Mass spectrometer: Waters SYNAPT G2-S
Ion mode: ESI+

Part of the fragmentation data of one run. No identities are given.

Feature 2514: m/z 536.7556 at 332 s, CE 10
| Peak | m/z | 相対強度 |
| ---: | ---: | ---: |
| 1 | 536.7502 | 100 |
| 2 | 341.3643 | 70 |
| 3 | 466.7569 | 20 |
| 4 | 527.8283 | 12 |
| 5 | 384.1072 | 9 |
| 6 | 404.0563 | 9 |
| 7 | 449.0163 | 9 |
| 8 | 56.9952 | 8 |
| 9 | 137.8557 | 8 |
| 10 | 148.8861 | 8 |

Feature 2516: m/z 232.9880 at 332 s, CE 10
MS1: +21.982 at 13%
| Peak | m/z | 相対強度 |
| ---: | ---: | ---: |
| 1 | 109.0030 | 100 |
| 2 | 153.0264 | 62 |
| 3 | 133.9114 | 37 |
| 4 | 151.0031 | 22 |
| 5 | 170.9965 | 20 |
| 6 | 150.9093 | 19 |
| 7 | 108.9731 | 19 |
| 8 | 116.9926 | 19 |
| 9 | 150.9146 | 18 |
| 10 | 90.9916 | 17 |

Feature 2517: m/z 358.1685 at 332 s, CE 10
| Peak | m/z | 相対強度 |
| ---: | ---: | ---: |
| 1 | 200.1488 | 100 |
| 2 | 344.1763 | 71 |
| 3 | 150.0915 | 65 |
| 4 | 316.9407 | 60 |
| 5 | 345.1782 | 60 |
| 6 | 199.8268 | 54 |
| 7 | 173.8839 | 49 |
| 8 | 132.0953 | 43 |
| 9 | 277.1561 | 43 |
| 10 | 322.1169 | 43 |

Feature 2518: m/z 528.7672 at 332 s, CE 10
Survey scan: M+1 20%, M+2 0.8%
| Peak | m/z | 相対強度 |
| ---: | ---: | ---: |
| 1 | 528.7674 | 100 |
| 2 | 519.7557 | 4 |
| 3 | 520.2728 | 4 |
| 4 | 520.7628 | 3 |
| 5 | 157.0185 | 3 |
| 6 | 400.4632 | 3 |
| 7 | 127.0238 | 3 |
| 8 | 520.2647 | 3 |
| 9 | 265.1759 | 2 |
| 10 | 520.2505 | 2 |

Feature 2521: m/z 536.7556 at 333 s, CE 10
| Peak | m/z | 相対強度 |
| ---: | ---: | ---: |
| 1 | 536.7570 | 100 |
| 2 | 376.1552 | 26 |
| 3 | 524.2073 | 23 |
| 4 | 408.9193 | 21 |
| 5 | 147.0506 | 16 |
| 6 | 364.0626 | 16 |
| 7 | 446.8784 | 14 |
| 8 | 216.9796 | 11 |
| 9 | 357.1774 | 11 |
| 10 | 535.0460 | 9 |

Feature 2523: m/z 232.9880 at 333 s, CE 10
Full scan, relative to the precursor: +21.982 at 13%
| Peak | m/z | 相対強度 |
| ---: | ---: | ---: |
| 1 | 105.0703 | 100 |
| 2 | 135.0105 | 93 |
| 3 | 109.0044 | 80 |
| 4 | 173.9975 | 77 |
| 5 | 133.9113 | 73 |
| 6 | 181.0143 | 57 |
| 7 | 82.0958 | 53 |
| 8 | 90.9926 | 53 |
| 9 | 191.9729 | 53 |
| 10 | 85.0811 | 50 |

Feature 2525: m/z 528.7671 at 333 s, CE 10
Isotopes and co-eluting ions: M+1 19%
| Peak | m/z | 相対強度 |
| ---: | ---: | ---: |
| 1 | 528.7676 | 100 |
| 2 | 198.8117 | 8 |
| 3 | 519.7651 | 4 |
| 4 | 373.3538 | 4 |
| 5 | 288.3245 | 4 |
| 6 | 463.2443 | 3 |
| 7 | 494.9305 | 3 |
| 8 | 245.0668 | 2 |
| 9 | 454.2384 | 2 |
| 10 | 457.3060 | 2 |

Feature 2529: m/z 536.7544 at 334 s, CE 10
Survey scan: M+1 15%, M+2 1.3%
| Peak | m/z | 相対強度 |
| ---: | ---: | ---: |
| 1 | 267.9681 | 100 |
| 2 | 536.7524 | 30 |
| 3 | 457.7252 | 24 |
| 4 | 57.9433 | 12 |
| 5 | 521.2321 | 9 |
| 6 | 495.1862 | 8 |
| 7 | 354.7082 | 7 |
| 8 | 259.7325 | 6 |
| 9 | 520.9073 | 6 |
| 10 | 259.0199 | 6 |

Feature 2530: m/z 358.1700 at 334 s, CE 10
| Peak | m/z | 相対強度 |
| ---: | ---: | ---: |
| 1 | 288.2241 | 100 |
| 2 | 316.9484 | 77 |
| 3 | 282.9567 | 63 |
| 4 | 80.0615 | 52 |
| 5 | 180.0248 | 50 |
| 6 | 180.8662 | 48 |
| 7 | 99.0793 | 38 |
| 8 | 328.9063 | 31 |
| 9 | 163.9451 | 29 |
| 10 | 199.1858 | 29 |

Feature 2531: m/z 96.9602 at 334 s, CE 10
| Peak | m/z | 相対強度 |
| ---: | ---: | ---: |
| 1 | 85.9963 | 100 |
| 2 | 52.2656 | 58 |
| 3 | 69.5360 | 58 |
| 4 | 73.5637 | 58 |
| 5 | 69.0899 | 54 |
| 6 | 73.1231 | 54 |
| 7 | 70.9151 | 52 |
| 8 | 72.7524 | 50 |
| 9 | 83.3729 | 50 |

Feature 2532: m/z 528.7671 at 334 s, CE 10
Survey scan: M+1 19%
| Peak | m/z | 相対強度 |
| ---: | ---: | ---: |
| 1 | 528.7666 | 100 |
| 2 | 176.9647 | 40 |
| 3 | 519.7743 | 5 |
| 4 | 85.0297 | 4 |
| 5 | 520.7743 | 4 |
| 6 | 454.2413 | 3 |
| 7 | 526.3948 | 3 |
| 8 | 380.3294 | 3 |
| 9 | 448.2378 | 2 |
| 10 | 521.2565 | 2 |

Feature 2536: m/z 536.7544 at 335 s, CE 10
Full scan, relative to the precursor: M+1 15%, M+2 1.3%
| Peak | m/z | 相対強度 |
| ---: | ---: | ---: |
| 1 | 536.7527 | 100 |
| 2 | 362.3861 | 27 |
| 3 | 275.1550 | 17 |
| 4 | 493.0809 | 17 |
| 5 | 350.7020 | 14 |
| 6 | 311.2046 | 13 |
| 7 | 139.9227 | 10 |
| 8 | 183.0812 | 10 |
| 9 | 513.5219 | 10 |
| 10 | 131.0000 | 10 |

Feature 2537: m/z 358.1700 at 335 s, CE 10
| Peak | m/z | 相対強度 |
| ---: | ---: | ---: |
| 1 | 191.0352 | 100 |
| 2 | 317.6803 | 100 |
| 3 | 263.0823 | 51 |
| 4 | 258.1800 | 43 |
| 5 | 333.2865 | 43 |
| 6 | 211.8851 | 41 |
| 7 | 291.8145 | 41 |
| 8 | 64.9207 | 38 |
| 9 | 91.1167 | 38 |
| 10 | 97.9859 | 38 |

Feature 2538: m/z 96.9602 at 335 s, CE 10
| Peak | m/z | 相対強度 |
| ---: | ---: | ---: |
| 1 | 64.9577 | 100 |
| 2 | 65.1260 | 80 |

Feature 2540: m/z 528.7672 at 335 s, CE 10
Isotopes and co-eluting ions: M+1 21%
| Peak | m/z | 相対強度 |
| ---: | ---: | ---: |
| 1 | 528.7662 | 100 |
| 2 | 91.9465 | 15 |
| 3 | 118.1430 | 10 |
| 4 | 390.1358 | 6 |
| 5 | 225.1498 | 6 |
| 6 | 347.0101 | 5 |
| 7 | 519.7559 | 4 |
| 8 | 268.0891 | 4 |
| 9 | 240.7401 | 4 |
| 10 | 457.1975 | 4 |

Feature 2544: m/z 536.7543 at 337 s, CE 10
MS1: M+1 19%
| Peak | m/z | 相対強度 |
| ---: | ---: | ---: |
| 1 | 536.7504 | 100 |
| 2 | 261.2000 | 14 |
| 3 | 287.1344 | 9 |
| 4 | 317.7906 | 8 |
| 5 | 438.7349 | 8 |
| 6 | 274.2529 | 6 |
| 7 | 274.6978 | 6 |
| 8 | 319.8062 | 5 |
| 9 | 371.7640 | 5 |
| 10 | 168.9906 | 5 |

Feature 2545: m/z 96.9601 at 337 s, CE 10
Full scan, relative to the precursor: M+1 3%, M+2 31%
| Peak | m/z | 相対強度 |
| ---: | ---: | ---: |
| 1 | 72.4636 | 100 |
| 2 | 57.4007 | 94 |
| 3 | 70.3584 | 94 |
| 4 | 72.1552 | 94 |
| 5 | 72.6189 | 94 |
| 6 | 81.4837 | 94 |
| 7 | 68.1721 | 94 |
| 8 | 51.5798 | 88 |
| 9 | 72.3791 | 88 |
| 10 | 79.2116 | 88 |

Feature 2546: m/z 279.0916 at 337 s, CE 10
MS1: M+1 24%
| Peak | m/z | 相対強度 |
| ---: | ---: | ---: |
| 1 | 201.0498 | 100 |
| 2 | 202.0522 | 90 |
| 3 | 169.8710 | 68 |
| 4 | 264.1439 | 68 |
| 5 | 171.0327 | 66 |
| 6 | 212.0480 | 56 |
| 7 | 91.0563 | 52 |
| 8 | 237.1534 | 44 |
| 9 | 218.9862 | 42 |
| 10 | 156.8895 | 40 |

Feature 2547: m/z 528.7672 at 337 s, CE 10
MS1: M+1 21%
| Peak | m/z | 相対強度 |
| ---: | ---: | ---: |
| 1 | 528.7669 | 100 |
| 2 | 519.7623 | 15 |
| 3 | 417.7925 | 5 |
| 4 | 520.2593 | 4 |
| 5 | 223.1491 | 4 |
| 6 | 500.7064 | 3 |
| 7 | 409.8134 | 3 |
| 8 | 458.4987 | 3 |
| 9 | 437.9753 | 3 |
| 10 | 272.1231 | 2 |

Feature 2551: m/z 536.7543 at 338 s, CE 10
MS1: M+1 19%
| Peak | m/z | 相対強度 |
| ---: | ---: | ---: |
| 1 | 536.7529 | 100 |
| 2 | 377.0568 | 94 |
| 3 | 518.7097 | 71 |
| 4 | 377.2287 | 51 |
| 5 | 400.3591 | 49 |
| 6 | 159.8904 | 46 |
| 7 | 233.8248 | 46 |
| 8 | 108.1219 | 43 |
| 9 | 149.9201 | 43 |
| 10 | 474.7805 | 43 |

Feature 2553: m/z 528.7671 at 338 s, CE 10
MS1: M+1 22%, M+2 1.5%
| Peak | m/z | 相対強度 |
| ---: | ---: | ---: |
| 1 | 528.7673 | 100 |
| 2 | 519.7593 | 11 |
| 3 | 484.1272 | 11 |
| 4 | 62.0535 | 9 |
| 5 | 520.7628 | 9 |
| 6 | 494.3223 | 7 |
| 7 | 457.6997 | 6 |
| 8 | 152.1062 | 5 |
| 9 | 457.2023 | 5 |
| 10 | 521.2585 | 5 |

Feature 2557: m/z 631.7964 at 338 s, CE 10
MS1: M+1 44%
| Peak | m/z | 相対強度 |
| ---: | ---: | ---: |
| 1 | 112.9735 | 100 |
| 2 | 631.7902 | 42 |
| 3 | 615.2061 | 7 |
| 4 | 282.0540 | 5 |
| 5 | 389.9601 | 4 |
| 6 | 113.0164 | 4 |
| 7 | 625.1616 | 4 |

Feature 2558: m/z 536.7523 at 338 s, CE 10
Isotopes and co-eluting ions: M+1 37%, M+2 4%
| Peak | m/z | 相対強度 |
| ---: | ---: | ---: |
| 1 | 150.0486 | 100 |
| 2 | 536.7537 | 79 |
| 3 | 149.1330 | 17 |
| 4 | 314.3506 | 17 |
| 5 | 161.1287 | 16 |
| 6 | 74.9626 | 13 |
| 7 | 377.8913 | 13 |
| 8 | 281.7253 | 12 |
| 9 | 162.9498 | 6 |
| 10 | 188.1042 | 6 |

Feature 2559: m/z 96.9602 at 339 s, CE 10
| Peak | m/z | 相対強度 |
| ---: | ---: | ---: |
| 1 | 82.1591 | 100 |
| 2 | 72.5065 | 93 |

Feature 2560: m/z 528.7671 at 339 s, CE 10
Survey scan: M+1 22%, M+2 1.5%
| Peak | m/z | 相対強度 |
| ---: | ---: | ---: |
| 1 | 528.7663 | 100 |
| 2 | 457.7047 | 7 |
| 3 | 453.7399 | 6 |
| 4 | 449.7945 | 5 |
| 5 | 240.0924 | 3 |
| 6 | 324.1135 | 3 |
| 7 | 109.0645 | 3 |
| 8 | 367.7450 | 3 |
| 9 | 161.1341 | 2 |
| 10 | 163.0590 | 2 |

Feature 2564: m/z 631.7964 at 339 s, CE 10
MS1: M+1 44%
| Peak | m/z | 相対強度 |
| ---: | ---: | ---: |
| 1 | 333.1207 | 100 |
| 2 | 631.7963 | 81 |
| 3 | 305.1162 | 12 |
| 4 | 350.8473 | 9 |
| 5 | 409.6820 | 9 |
| 6 | 455.7118 | 8 |
| 7 | 570.0627 | 8 |
| 8 | 533.6180 | 7 |
| 9 | 483.8807 | 7 |
| 10 | 614.6602 | 7 |

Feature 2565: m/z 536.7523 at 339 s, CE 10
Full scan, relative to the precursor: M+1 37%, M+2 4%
| Peak | m/z | 相対強度 |
| ---: | ---: | ---: |
| 1 | 494.7578 | 100 |
| 2 | 446.0111 | 92 |
| 3 | 165.1488 | 69 |
| 4 | 375.2090 | 67 |
| 5 | 536.7534 | 67 |
| 6 | 232.8099 | 59 |
| 7 | 495.1906 | 51 |
| 8 | 476.9546 | 49 |
| 9 | 526.1165 | 49 |
| 10 | 395.9622 | 46 |

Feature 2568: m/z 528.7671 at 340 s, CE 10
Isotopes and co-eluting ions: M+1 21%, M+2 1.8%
| Peak | m/z | 相対強度 |
| ---: | ---: | ---: |
| 1 | 528.7679 | 100 |
| 2 | 336.9545 | 40 |
| 3 | 174.1767 | 23 |
| 4 | 462.7480 | 6 |
| 5 | 511.1513 | 5 |
| 6 | 519.7604 | 4 |
| 7 | 93.0692 | 3 |
| 8 | 269.0636 | 3 |
| 9 | 447.2433 | 2 |
| 10 | 463.2466 | 2 |

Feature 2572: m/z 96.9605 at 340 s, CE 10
| Peak | m/z | 相対強度 |
| ---: | ---: | ---: |
| 1 | 82.8817 | 100 |
| 2 | 56.7485 | 94 |
| 3 | 50.2987 | 88 |
| 4 | 52.0920 | 88 |
| 5 | 54.3719 | 88 |
| 6 | 70.7326 | 88 |
| 7 | 73.8582 | 88 |
| 8 | 75.9040 | 88 |
| 9 | 82.5218 | 88 |
| 10 | 60.4878 | 88 |

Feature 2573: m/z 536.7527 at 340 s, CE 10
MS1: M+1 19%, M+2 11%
| Peak | m/z | 相対強度 |
| ---: | ---: | ---: |
| 1 | 536.7557 | 100 |
| 2 | 235.1936 | 81 |
| 3 | 449.6536 | 23 |
| 4 | 512.0842 | 20 |
| 5 | 523.4077 | 19 |
| 6 | 295.0858 | 17 |
| 7 | 399.3112 | 17 |
| 8 | 377.8634 | 16 |
| 9 | 495.9738 | 16 |
| 10 | 112.0748 | 15 |

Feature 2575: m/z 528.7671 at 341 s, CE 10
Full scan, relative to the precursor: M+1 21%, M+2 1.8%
| Peak | m/z | 相対強度 |
| ---: | ---: | ---: |
| 1 | 528.7660 | 100 |
| 2 | 519.7553 | 10 |
| 3 | 380.6820 | 9 |
| 4 | 519.4178 | 7 |
| 5 | 520.2595 | 7 |
| 6 | 126.1227 | 5 |
| 7 | 520.7540 | 5 |
| 8 | 453.7353 | 5 |
| 9 | 370.1919 | 4 |
| 10 | 372.8844 | 4 |

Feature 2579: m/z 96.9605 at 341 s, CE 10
| Peak | m/z | 相対強度 |
| ---: | ---: | ---: |
| 1 | 72.9025 | 100 |
| 2 | 81.9333 | 100 |
| 3 | 51.9378 | 94 |
| 4 | 57.9417 | 94 |
| 5 | 79.9544 | 88 |

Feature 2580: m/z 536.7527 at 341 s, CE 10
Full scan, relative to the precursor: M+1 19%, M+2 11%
| Peak | m/z | 相対強度 |
| ---: | ---: | ---: |
| 1 | 413.3659 | 100 |
| 2 | 432.7382 | 40 |
| 3 | 464.9936 | 39 |
| 4 | 68.0586 | 31 |
| 5 | 107.0640 | 27 |
| 6 | 355.1865 | 27 |
| 7 | 495.9674 | 27 |
| 8 | 361.1292 | 25 |
| 9 | 517.9484 | 25 |
| 10 | 119.0974 | 24 |

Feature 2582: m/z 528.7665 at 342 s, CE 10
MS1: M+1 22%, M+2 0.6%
| Peak | m/z | 相対強度 |
| ---: | ---: | ---: |
| 1 | 528.7665 | 100 |
| 2 | 134.8422 | 11 |
| 3 | 259.9673 | 10 |
| 4 | 500.2253 | 7 |
| 5 | 226.8980 | 6 |
| 6 | 457.1970 | 5 |
| 7 | 410.2200 | 5 |
| 8 | 213.1774 | 5 |
| 9 | 258.7099 | 4 |
| 10 | 406.9858 | 4 |

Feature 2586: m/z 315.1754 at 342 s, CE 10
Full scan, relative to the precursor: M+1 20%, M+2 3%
| Peak | m/z | 相対強度 |
| ---: | ---: | ---: |
| 1 | 315.1759 | 100 |
| 2 | 255.1538 | 27 |
| 3 | 215.9473 | 18 |
| 4 | 234.1858 | 14 |
| 5 | 285.1418 | 13 |
| 6 | 265.0816 | 12 |
| 7 | 210.8300 | 9 |
| 8 | 90.0123 | 7 |
| 9 | 242.1627 | 7 |
| 10 | 285.8975 | 7 |

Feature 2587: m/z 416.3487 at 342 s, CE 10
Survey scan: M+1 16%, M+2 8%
| Peak | m/z | 相対強度 |
| ---: | ---: | ---: |
| 1 | 416.3457 | 100 |
| 2 | 187.1452 | 37 |
| 3 | 201.0038 | 21 |
| 4 | 146.0947 | 18 |
| 5 | 265.8428 | 18 |
| 6 | 255.2062 | 15 |
| 7 | 261.1051 | 15 |
| 8 | 273.2165 | 15 |
| 9 | 305.8724 | 11 |
| 10 | 399.3429 | 9 |

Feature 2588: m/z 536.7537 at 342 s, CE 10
| Peak | m/z | 相対強度 |
| ---: | ---: | ---: |
| 1 | 536.7567 | 100 |
| 2 | 422.9911 | 24 |
| 3 | 377.2269 | 15 |
| 4 | 393.9663 | 15 |
| 5 | 378.2249 | 13 |
| 6 | 83.0181 | 11 |
| 7 | 75.9614 | 11 |
| 8 | 112.0178 | 11 |
| 9 | 296.2720 | 11 |
| 10 | 426.4216 | 11 |

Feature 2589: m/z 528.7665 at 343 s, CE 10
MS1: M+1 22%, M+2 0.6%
| Peak | m/z | 相対強度 |
| ---: | ---: | ---: |
| 1 | 528.7669 | 100 |
| 2 | 103.9161 | 78 |
| 3 | 508.4487 | 5 |
| 4 | 447.2276 | 4 |
| 5 | 103.9579 | 3 |
| 6 | 286.1871 | 3 |
| 7 | 109.0629 | 3 |
| 8 | 279.1172 | 3 |
| 9 | 407.9695 | 2 |

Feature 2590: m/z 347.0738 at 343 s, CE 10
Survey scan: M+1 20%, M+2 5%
| Peak | m/z | 相対強度 |
| ---: | ---: | ---: |
| 1 | 332.0526 | 100 |
| 2 | 347.0697 | 95 |
| 3 | 201.0483 | 43 |
| 4 | 207.0757 | 28 |
| 5 | 244.8857 | 28 |
| 6 | 234.0303 | 26 |
| 7 | 261.0367 | 23 |
| 8 | 267.0833 | 22 |
| 9 | 329.8541 | 22 |
| 10 | 333.0496 | 19 |

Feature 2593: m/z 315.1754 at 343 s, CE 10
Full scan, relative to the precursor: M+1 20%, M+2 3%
| Peak | m/z | 相対強度 |
| ---: | ---: | ---: |
| 1 | 315.1750 | 100 |
| 2 | 187.9544 | 10 |
| 3 | 220.1257 | 7 |
| 4 | 165.9573 | 7 |
| 5 | 289.1114 | 7 |
| 6 | 301.2138 | 6 |
| 7 | 233.9416 | 6 |
| 8 | 125.9494 | 5 |
| 9 | 201.7994 | 4 |
| 10 | 156.8911 | 4 |

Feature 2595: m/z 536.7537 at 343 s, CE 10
| Peak | m/z | 相対強度 |
| ---: | ---: | ---: |
| 1 | 301.8327 | 100 |
| 2 | 155.0442 | 77 |
| 3 | 403.7659 | 70 |
| 4 | 187.1788 | 62 |
| 5 | 135.8414 | 55 |
| 6 | 233.0493 | 55 |
| 7 | 139.9443 | 51 |
| 8 | 523.0089 | 42 |
| 9 | 204.0439 | 32 |
| 10 | 218.7488 | 30 |

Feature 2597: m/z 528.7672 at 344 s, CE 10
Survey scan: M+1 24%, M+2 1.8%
| Peak | m/z | 相対強度 |
| ---: | ---: | ---: |
| 1 | 528.7728 | 100 |
| 2 | 528.7634 | 94 |
| 3 | 215.0651 | 34 |
| 4 | 169.8397 | 26 |
| 5 | 224.1358 | 26 |
| 6 | 462.7435 | 17 |
| 7 | 487.7982 | 16 |
| 8 | 222.9668 | 16 |
| 9 | 326.2146 | 16 |
| 10 | 519.7616 | 16 |

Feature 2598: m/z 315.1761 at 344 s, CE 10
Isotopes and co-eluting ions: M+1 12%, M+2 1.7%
| Peak | m/z | 相対強度 |
| ---: | ---: | ---: |
| 1 | 315.1737 | 100 |
| 2 | 248.1386 | 22 |
| 3 | 249.8509 | 11 |
| 4 | 302.8605 | 6 |
| 5 | 240.1220 | 5 |
| 6 | 249.8435 | 4 |
| 7 | 131.1375 | 4 |
| 8 | 208.9319 | 4 |
| 9 | 287.7200 | 4 |
| 10 | 59.9687 | 3 |

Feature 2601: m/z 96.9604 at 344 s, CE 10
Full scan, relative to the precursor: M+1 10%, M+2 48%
| Peak | m/z | 相対強度 |
| ---: | ---: | ---: |
| 1 | 83.9081 | 100 |
| 2 | 57.9483 | 13 |
| 3 | 78.9665 | 11 |
| 4 | 77.9378 | 11 |

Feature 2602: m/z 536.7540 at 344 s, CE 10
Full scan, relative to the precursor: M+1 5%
| Peak | m/z | 相対強度 |
| ---: | ---: | ---: |
| 1 | 423.0783 | 100 |
| 2 | 377.2274 | 78 |
| 3 | 120.0408 | 65 |
| 4 | 411.7256 | 55 |
| 5 | 447.0339 | 45 |
| 6 | 499.2305 | 41 |
| 7 | 381.3317 | 33 |
| 8 | 498.0205 | 33 |
| 9 | 71.0714 | 31 |
| 10 | 102.9762 | 31 |

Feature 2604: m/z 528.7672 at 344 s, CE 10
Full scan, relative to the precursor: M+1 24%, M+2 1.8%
| Peak | m/z | 相対強度 |
| ---: | ---: | ---: |
| 1 | 528.7648 | 100 |
| 2 | 208.2450 | 66 |
| 3 | 457.7083 | 12 |
| 4 | 472.4407 | 8 |
| 5 | 402.9574 | 8 |
| 6 | 408.7491 | 8 |
| 7 | 428.8261 | 7 |
| 8 | 493.5028 | 6 |
| 9 | 451.2372 | 5 |
| 10 | 497.3409 | 5 |

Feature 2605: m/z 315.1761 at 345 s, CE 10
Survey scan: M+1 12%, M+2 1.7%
| Peak | m/z | 相対強度 |
| ---: | ---: | ---: |
| 1 | 315.1758 | 100 |
| 2 | 246.9090 | 5 |
| 3 | 273.8862 | 5 |
| 4 | 232.8867 | 5 |
| 5 | 197.1109 | 4 |
| 6 | 187.9539 | 4 |
| 7 | 192.8408 | 4 |
| 8 | 229.8611 | 4 |
| 9 | 205.9652 | 4 |
| 10 | 258.2414 | 3 |

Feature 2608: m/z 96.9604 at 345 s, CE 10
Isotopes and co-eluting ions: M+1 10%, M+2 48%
| Peak | m/z | 相対強度 |
| ---: | ---: | ---: |
| 1 | 95.4412 | 100 |
| 2 | 68.9684 | 89 |
| 3 | 60.5925 | 83 |
| 4 | 71.1193 | 83 |
| 5 | 80.3382 | 83 |
| 6 | 80.6039 | 83 |
| 7 | 62.3525 | 82 |
| 8 | 68.6585 | 78 |

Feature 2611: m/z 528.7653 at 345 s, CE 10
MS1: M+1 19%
| Peak | m/z | 相対強度 |
| ---: | ---: | ---: |
| 1 | 528.7662 | 100 |
| 2 | 520.2599 | 14 |
| 3 | 482.0151 | 13 |
| 4 | 285.7436 | 13 |
| 5 | 448.1957 | 11 |
| 6 | 408.3639 | 10 |
| 7 | 444.5129 | 9 |
| 8 | 488.0282 | 9 |
| 9 | 150.8675 | 8 |
| 10 | 483.1836 | 8 |

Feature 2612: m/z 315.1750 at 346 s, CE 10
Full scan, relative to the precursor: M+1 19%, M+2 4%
| Peak | m/z | 相対強度 |
| ---: | ---: | ---: |
| 1 | 315.1747 | 100 |
| 2 | 192.9746 | 43 |
| 3 | 157.8987 | 7 |
| 4 | 185.0179 | 6 |
| 5 | 231.9051 | 6 |
| 6 | 117.1161 | 6 |
| 7 | 111.8750 | 6 |
| 8 | 235.0779 | 5 |

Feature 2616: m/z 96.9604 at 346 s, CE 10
| Peak | m/z | 相対強度 |
| ---: | ---: | ---: |
| 1 | 51.4449 | 100 |
| 2 | 63.0432 | 49 |
| 3 | 78.5139 | 29 |
| 4 | 82.9479 | 29 |
| 5 | 56.7418 | 29 |
| 6 | 80.4365 | 27 |
| 7 | 87.8538 | 27 |
| 8 | 54.4010 | 25 |
| 9 | 75.8710 | 25 |

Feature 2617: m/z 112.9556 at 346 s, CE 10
| Peak | m/z | 相対強度 |
| ---: | ---: | ---: |
| 1 | 97.8510 | 100 |
| 2 | 87.6202 | 89 |
| 3 | 97.8344 | 89 |
| 4 | 68.7610 | 83 |
| 5 | 71.1470 | 83 |
| 6 | 85.5428 | 83 |
| 7 | 106.3161 | 83 |
| 8 | 69.2391 | 81 |
| 9 | 71.3564 | 78 |
| 10 | 73.2546 | 78 |

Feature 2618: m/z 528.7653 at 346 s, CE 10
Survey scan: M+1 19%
| Peak | m/z | 相対強度 |
| ---: | ---: | ---: |
| 1 | 528.7669 | 100 |
| 2 | 446.8938 | 8 |
| 3 | 519.9149 | 8 |
| 4 | 437.3993 | 7 |
| 5 | 215.8588 | 5 |
| 6 | 327.8930 | 5 |
| 7 | 291.0363 | 4 |
| 8 | 394.9637 | 4 |
| 9 | 426.7604 | 4 |
| 10 | 88.1153 | 4 |

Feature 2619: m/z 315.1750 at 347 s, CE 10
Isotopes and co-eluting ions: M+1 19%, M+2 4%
| Peak | m/z | 相対強度 |
| ---: | ---: | ---: |
| 1 | 315.1789 | 100 |
| 2 | 196.7686 | 28 |
| 3 | 107.0882 | 26 |
| 4 | 216.0278 | 14 |
| 5 | 82.9839 | 10 |
| 6 | 274.9877 | 9 |
| 7 | 111.8967 | 9 |
| 8 | 147.9980 | 9 |
| 9 | 148.1481 | 9 |
| 10 | 185.0940 | 9 |

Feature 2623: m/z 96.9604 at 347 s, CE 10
| Peak | m/z | 相対強度 |
| ---: | ---: | ---: |
| 1 | 70.1884 | 100 |
| 2 | 89.0116 | 100 |
| 3 | 70.4120 | 94 |
| 4 | 61.5195 | 82 |
| 5 | 74.5896 | 82 |
| 6 | 79.5924 | 82 |

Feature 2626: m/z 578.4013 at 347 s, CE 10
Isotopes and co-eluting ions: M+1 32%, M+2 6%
| Peak | m/z | 相対強度 |
| ---: | ---: | ---: |
| 1 | 578.4025 | 100 |
| 2 | 500.2391 | 23 |
| 3 | 273.2257 | 7 |
| 4 | 543.0643 | 7 |
| 5 | 344.9261 | 6 |
| 6 | 415.0495 | 5 |
| 7 | 560.3969 | 5 |
| 8 | 339.1517 | 4 |
| 9 | 562.3919 | 4 |
| 10 | 562.3832 | 3 |

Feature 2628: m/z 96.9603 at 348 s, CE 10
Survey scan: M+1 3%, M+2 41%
| Peak | m/z | 相対強度 |
| ---: | ---: | ---: |
| 1 | 64.9823 | 100 |
| 2 | 78.5040 | 94 |
| 3 | 80.6008 | 94 |
| 4 | 51.0076 | 90 |

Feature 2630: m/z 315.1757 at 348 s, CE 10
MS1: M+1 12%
| Peak | m/z | 相対強度 |
| ---: | ---: | ---: |
| 1 | 315.1781 | 100 |
| 2 | 255.1566 | 78 |
| 3 | 154.0747 | 48 |
| 4 | 228.0561 | 44 |
| 5 | 263.7134 | 41 |
| 6 | 99.0725 | 39 |
| 7 | 293.9399 | 39 |
| 8 | 55.9934 | 31 |
| 9 | 137.0132 | 30 |
| 10 | 225.8437 | 30 |

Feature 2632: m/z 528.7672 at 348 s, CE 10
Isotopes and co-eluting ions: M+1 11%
| Peak | m/z | 相対強度 |
| ---: | ---: | ---: |
| 1 | 528.7658 | 100 |
| 2 | 463.7527 | 16 |
| 3 | 413.7592 | 6 |
| 4 | 141.0665 | 6 |
| 5 | 492.0880 | 5 |
| 6 | 399.3812 | 5 |
| 7 | 437.9067 | 5 |
| 8 | 453.7987 | 4 |
| 9 | 507.4826 | 4 |
| 10 | 500.0413 | 4 |

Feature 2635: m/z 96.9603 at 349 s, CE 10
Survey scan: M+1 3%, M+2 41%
| Peak | m/z | 相対強度 |
| ---: | ---: | ---: |
| 1 | 55.3291 | 100 |
| 2 | 73.5945 | 58 |
| 3 | 88.0816 | 38 |
| 4 | 92.1900 | 36 |
| 5 | 56.0000 | 33 |
| 6 | 62.1751 | 33 |
| 7 | 80.2335 | 33 |
| 8 | 73.0547 | 31 |
| 9 | 77.6738 | 31 |
| 10 | 84.7464 | 31 |
